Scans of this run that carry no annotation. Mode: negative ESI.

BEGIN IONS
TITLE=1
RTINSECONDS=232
564.5767 100
694.1454 58
747.4169 34
659.2509 34
562.7500 26
620.4167 23
653.1674 22
809.7521 21
562.0019 19
702.4092 14
651.0153 12
805.3333 10
558.8333 10
559.4167 10
END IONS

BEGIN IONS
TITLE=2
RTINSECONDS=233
557.0834 100
564.6662 62
686.2506 28
550.4559 27
721.6683 25
674.4182 25
829.9184 21
504.9167 21
677.3367 20
689.5015 19
726.3185 16
710.7990 15
766.4175 13
883.7500 12
END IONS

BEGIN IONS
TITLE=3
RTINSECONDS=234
884.0860 100
821.0962 86
502.7520 80
564.6083 72
869.4183 60
762.0682 58
509.4061 44
520.0045 33
550.6034 33
552.7508 30
768.1667 21
751.9167 18
889.0834 16
540.4176 12
END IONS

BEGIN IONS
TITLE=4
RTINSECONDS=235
624.2500 100
781.0016 96
701.6528 91
550.3251 73
875.3365 64
859.8345 61
806.8333 54
502.0847 48
785.7500 44
679.9174 44
683.0848 40
731.0000 36
833.4167 27
564.4171 27
END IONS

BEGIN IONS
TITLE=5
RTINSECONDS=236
564.4279 100
554.8333 78
799.5022 74
762.7006 71
566.5223 65
829.8337 62
511.5842 62
729.9178 53
787.8333 51
513.1683 48
887.2520 34
537.5833 33
783.9167 33
517.3333 32
END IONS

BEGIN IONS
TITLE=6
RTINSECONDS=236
564.5445 100
646.8342 68
621.0869 65
550.4967 45
864.9190 41
664.9167 35
792.2500 33
700.4636 31
551.6316 30
872.9489 30
644.9180 27
565.3937 25
859.7510 22
777.9170 22
END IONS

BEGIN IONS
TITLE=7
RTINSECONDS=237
550.3876 100
896.0837 70
564.4539 44
638.5004 41
832.3373 40
768.0833 38
646.8335 35
819.7539 32
658.3133 31
623.6667 26
578.5060 23
820.4185 22
857.4168 21
786.7500 21
END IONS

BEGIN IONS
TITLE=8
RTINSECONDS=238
522.1667 100
564.5900 99
738.7887 86
758.7521 70
743.0150 56
512.3337 54
502.7503 51
681.0833 51
703.5860 49
768.0000 40
565.6263 39
736.1667 36
667.0833 34
550.4141 31
END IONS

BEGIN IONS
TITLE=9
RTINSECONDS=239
564.4546 100
723.1667 61
521.5848 61
705.0000 35
700.4957 30
757.1320 24
536.6373 24
646.5931 21
673.5433 21
753.9176 20
519.5833 19
626.1676 18
763.7728 17
550.6205 16
END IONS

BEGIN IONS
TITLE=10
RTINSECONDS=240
564.3118 100
785.7500 82
732.1693 75
815.7514 60
704.8375 56
565.2708 40
550.6422 36
740.3348 36
789.2500 31
709.7500 27
700.3892 26
592.4167 25
873.1678 25
787.2500 22
END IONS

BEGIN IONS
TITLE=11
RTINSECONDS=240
565.4214 100
571.8333 72
774.1821 65
564.3597 60
796.8972 53
676.2500 46
601.3342 40
700.5659 37
896.5012 35
703.4447 25
775.5868 22
592.5903 22
804.0009 20
760.5833 20
END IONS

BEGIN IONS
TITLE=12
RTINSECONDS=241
564.5366 100
550.4885 93
579.5032 49
664.3333 44
566.6687 38
700.2822 31
516.8342 20
644.9174 16
535.1667 16
787.9167 14
782.8333 11
631.4167 9
536.1705 9
533.0000 8
END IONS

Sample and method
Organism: Mus musculus
MS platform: TSQ Altis
Preparation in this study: Lyophilized brain homogenized in 0.1X PBS, protein-normalized, modified Bligh and Dyer extraction with internal standards; direct infusion via Nanomate into TSQ Altis and Q Exactive Orbitrap shotgun lipidomics.
Material: cerebrum (brain)
Treatment: control diet (OpenStandard Diet)
Sample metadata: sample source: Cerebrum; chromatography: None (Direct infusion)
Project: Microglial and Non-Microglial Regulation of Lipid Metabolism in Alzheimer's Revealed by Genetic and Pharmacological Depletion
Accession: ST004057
